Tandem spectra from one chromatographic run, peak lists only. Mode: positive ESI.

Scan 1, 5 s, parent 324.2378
273.171,999 115.076,269 289.200,231 57.035,229 173.113,167 149.021,132
59.053,121 87.042,95 149.031,93 101.064,89 307.225,89 97.067,88
324.235,69 113.063,54 136.126,44

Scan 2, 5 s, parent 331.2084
273.167,999 331.206,503 149.025,492 314.150,379 324.238,312 91.054,285
131.077,267 307.966,238 289.205,230 307.200,211 235.163,208 324.217,186
307.215,185 174.996,179 279.176,176 59.064,174 324.193,163 206.091,148
173.124,139 150.029,129 256.266,121 307.167,119 92.059,116 231.162,114
229.125,114 205.090,108 198.131,106 279.095,101 274.114,100 258.250,97
255.007,96 241.100,94 213.013,88 205.082,86 181.091,81 170.932,79

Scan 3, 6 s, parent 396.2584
396.257,999 380.274,705 251.045,415 195.122,412 380.203,273 101.060,273
380.236,252 363.308,243 331.208,181 356.991,167 231.981,152 87.043,145
380.343,130 251.099,123 187.095,116 217.155,114 149.020,110 149.030,99
292.980,95 118.124,90 338.008,81 379.241,79 363.324,70 250.974,70
331.234,60 313.191,59 311.176,59 251.071,58 159.097,56 275.186,55
133.083,51 59.050,51 129.101,50 113.063,47 380.187,43 379.219,43

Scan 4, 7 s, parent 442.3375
426.309,999 425.310,852 412.291,785 426.285,732 395.265,692 442.334,572
409.280,542 59.055,463 396.261,332 175.133,279 409.258,240 351.240,195
412.318,190 233.172,175 217.140,169 117.093,162 407.271,145 409.301,113
203.127,110 251.056,101 159.101,101 327.283,96 177.119,96 380.267,94
380.290,94 380.328,78 173.111,74 115.072,71 412.388,65 391.158,63
247.147,63 189.104,55 426.358,50 235.152,49 412.235,49 57.038,48

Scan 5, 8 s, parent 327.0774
149.024,999 327.078,322 239.139,250 163.072,114 127.085,99 98.984,80
310.224,78 310.239,74 256.252,73 174.993,55 59.068,52 175.008,43
251.001,41 233.043,40 59.058,37 176.138,34

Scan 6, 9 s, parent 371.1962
59.063,999 366.256,612 335.126,437 279.090,288 371.198,236 366.141,219
327.074,169 149.024,129 310.236,118 366.198,96 327.149,71 327.249,71
219.054,68 327.091,50 335.211,47 147.067,46 129.057,40 241.123,38
88.117,31

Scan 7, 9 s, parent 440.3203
366.261,999 371.192,780 279.096,483 371.239,302 440.321,292 335.120,287
335.141,285 327.075,276 335.235,247 59.054,210 371.161,201 366.198,180
371.350,153 115.077,145 87.049,135 203.127,132 233.169,121 198.993,99
71.092,99 371.284,96 327.176,96 159.073,92 366.225,84 349.244,82
310.222,77 289.207,75 366.131,73 423.286,72 422.356,72 382.075,69
217.144,65 173.115,60 256.258,56 251.041,56 423.249,54 231.152,54

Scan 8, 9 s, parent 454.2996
440.310,999 440.282,735 454.301,710 366.263,537 335.122,422 279.097,288
440.339,213 366.240,169 371.240,135 101.058,130 405.293,117 437.246,117
371.211,114 198.996,105 371.188,103 159.063,103 173.114,101 175.133,99
289.195,95 203.126,93 371.219,90 366.156,89 327.149,88 371.201,85
395.259,83 159.104,79 347.232,78 217.145,72 239.149,72 423.253,72
129.057,71 157.118,70 371.296,67 409.269,66 231.161,60 423.302,57

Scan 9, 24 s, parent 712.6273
562.762,999 292.875,838 464.783,777 294.872,583 234.918,560 308.853,533
316.921,524 712.634,482 660.740,471 516.667,437 614.838,418 268.833,397
594.880,389 496.904,352 332.890,352 596.876,350 562.932,348 672.798,336
574.835,321 284.810,306 334.895,276 300.946,261 136.939,256 236.914,255
318.917,254 218.941,250 514.873,243 296.871,238 310.846,223 270.829,221
414.895,217 476.841,184 442.736,183 540.718,182 262.756,180 532.635,178

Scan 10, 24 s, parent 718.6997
292.876,999 562.763,726 234.917,534 464.785,479 516.672,475 308.848,462
294.871,458 268.832,458 718.695,430 712.629,418 660.745,387 316.920,376
332.895,364 334.892,357 284.808,356 712.812,343 620.711,310 310.846,309
440.736,302 538.712,291 236.917,286 286.802,259 496.904,252 270.830,249
318.920,247 522.748,241 672.805,241 614.650,218 414.897,212 620.812,200
136.941,198 418.692,197 336.687,192 512.870,190 514.877,188 660.772,179

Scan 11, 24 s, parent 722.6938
292.877,999 332.897,709 234.918,616 294.871,569 308.851,551 718.706,528
268.831,487 310.845,429 464.783,421 562.766,370 712.626,342 516.673,318
466.780,304 136.940,302 316.923,300 270.826,255 620.705,242 712.816,238
496.905,238 546.790,236 624.712,228 488.827,225 574.825,216 614.641,213
522.740,210 580.745,203 660.740,199 718.623,197 334.895,195 718.867,192
218.943,187 286.805,185 318.920,183 456.711,182 444.736,182 538.719,181

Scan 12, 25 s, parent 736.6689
736.674,999 292.876,760 540.713,634 294.874,497 308.853,413 234.915,408
310.846,385 638.689,363 722.692,360 332.895,328 466.783,323 442.741,309
286.803,299 270.829,298 718.710,283 564.769,272 316.919,251 562.772,251
464.786,231 712.627,231 556.690,222 440.739,204 284.807,203 482.765,200
268.832,197 136.939,195 620.716,179 360.738,165 538.714,160 660.754,159
262.757,157 458.706,157 580.724,154 718.620,152 624.722,150 236.916,137

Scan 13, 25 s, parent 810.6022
736.674,999 540.715,992 292.878,983 332.898,675 294.875,663 234.916,648
556.688,514 308.849,480 360.734,447 316.923,420 466.781,402 286.802,377
334.895,356 310.849,344 514.879,338 718.713,323 712.634,321 810.599,302
442.743,300 556.858,293 620.728,282 562.756,270 712.833,269 564.754,262
736.860,256 614.634,236 458.710,235 638.682,235 268.829,234 270.830,227
262.761,221 722.699,218 464.781,205 736.758,201 136.943,193 288.795,193

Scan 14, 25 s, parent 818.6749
818.672,999 292.874,974 736.669,742 540.719,719 294.876,685 442.741,656
234.919,633 332.891,563 638.692,530 308.849,522 310.847,484 316.918,448
810.608,434 466.777,430 458.717,410 334.889,393 556.688,390 614.643,388
284.805,380 538.722,366 286.800,365 810.771,349 614.838,330 712.620,328
624.703,312 360.738,310 524.748,309 514.874,302 262.761,287 556.861,278
516.665,272 630.831,268 270.828,262 720.699,261 546.795,254 440.743,251

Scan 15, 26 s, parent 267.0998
138.938,999 267.100,380 236.915,276 136.941,267 237.090,65 168.953,45
249.180,31

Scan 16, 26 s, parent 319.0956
319.098,999 317.117,369 138.939,313 218.944,292 136.941,214 220.943,130
316.922,120 234.918,113 236.918,74 295.017,34 220.904,29 274.913,14

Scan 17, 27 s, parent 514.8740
429.218,999 136.940,148 234.917,120 236.916,84 318.919,72 138.939,68
334.893,62 316.922,58 416.890,54 514.878,52 327.154,47 176.875,46
292.876,40 332.896,38 218.941,38

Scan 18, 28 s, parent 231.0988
136.941,999 218.946,207 231.098,187 219.174,117 121.101,75 141.001,62
139.076,47 214.106,46 167.106,43 128.052,41 203.144,40 196.147,39
133.096,35 121.066,34 125.098,33 214.158,32

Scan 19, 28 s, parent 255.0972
136.940,999 234.917,469 235.168,298 231.103,131 218.941,107 231.133,94
235.133,63 119.085,58 139.075,51 199.102,51 235.103,50 214.115,43
195.138,41 123.084,39 237.150,39 177.094,39 123.047,38 235.081,33
57.071,33

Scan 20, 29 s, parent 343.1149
277.086,999 315.087,693 343.115,627 315.129,159 315.161,128 315.191,92
213.049,89 257.055,86 136.942,66 257.069,64 255.099,59 159.080,56
245.116,53 274.169,49 261.103,47 235.182,45 274.084,37 255.154,35

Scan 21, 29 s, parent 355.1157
343.127,999 277.083,985 315.087,504 343.186,212 315.176,209 315.121,184
213.051,155 355.111,138 245.114,105 136.941,96 315.145,92 212.044,87
255.099,84 315.259,76 261.113,74 294.932,69 343.227,63 257.165,62
257.064,57 243.098,50 261.089,45 165.088,43 273.061,41 234.923,39
253.084,39 277.197,38 218.944,36 277.139,36 235.131,35 257.155,35
277.172,31 269.077,30

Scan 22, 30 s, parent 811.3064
425.137,999 453.168,363 811.308,115 469.159,80

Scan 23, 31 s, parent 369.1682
369.164,999 327.154,644 311.167,615 327.126,559 311.121,546 281.133,358
297.116,268 281.158,254 327.195,239 297.144,233 281.109,184 297.232,171
237.113,152 209.121,148 327.248,141 174.995,139 327.007,138 297.178,130
327.076,129 150.029,127 265.126,113 310.236,111 265.185,108 245.112,99
251.046,86 251.012,76 136.940,74 133.068,67 233.044,64 311.240,58
119.052,52 279.234,50 183.119,49 151.030,48 253.087,48 159.078,46

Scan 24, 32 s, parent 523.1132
457.173,999 425.137,609 445.232,516 369.164,73 327.136,44 445.306,38
327.157,34 445.285,33

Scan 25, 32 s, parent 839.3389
453.168,999 425.137,316 839.342,203

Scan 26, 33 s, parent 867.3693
453.169,999 867.373,309 454.397,252 454.724,236 454.061,180 454.885,177
455.065,104 454.258,65 451.732,58

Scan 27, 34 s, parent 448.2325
133.064,999 416.215,883 297.133,809 119.085,342 431.206,323 135.080,291
120.089,226 136.084,180 279.123,145 282.141,94 448.237,84 433.236,58
281.139,58 151.074,44 129.054,41 147.065,39

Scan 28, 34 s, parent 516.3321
516.330,999 102.128,766 297.133,517 431.205,227 416.215,211 133.064,168
279.122,95 448.237,59 101.107,23

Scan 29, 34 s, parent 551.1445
453.166,999 516.329,269 551.137,77 297.131,31

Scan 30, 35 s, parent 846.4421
415.211,999 432.238,599 846.441,412 281.138,172 119.085,147 135.080,62
295.118,57 397.202,57 413.895,30

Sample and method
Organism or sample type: Mus musculus
Sample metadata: method: QTOF positive mode; material: retinal tissue; time: 1 year old; sex: male
Dataset: Metabolomics Workbench ST000681 - GNPS - Retinal tissue knockout to study efflux of cholesterol (AGCA1/G1 double KO - TY and LysM cre)
Accession: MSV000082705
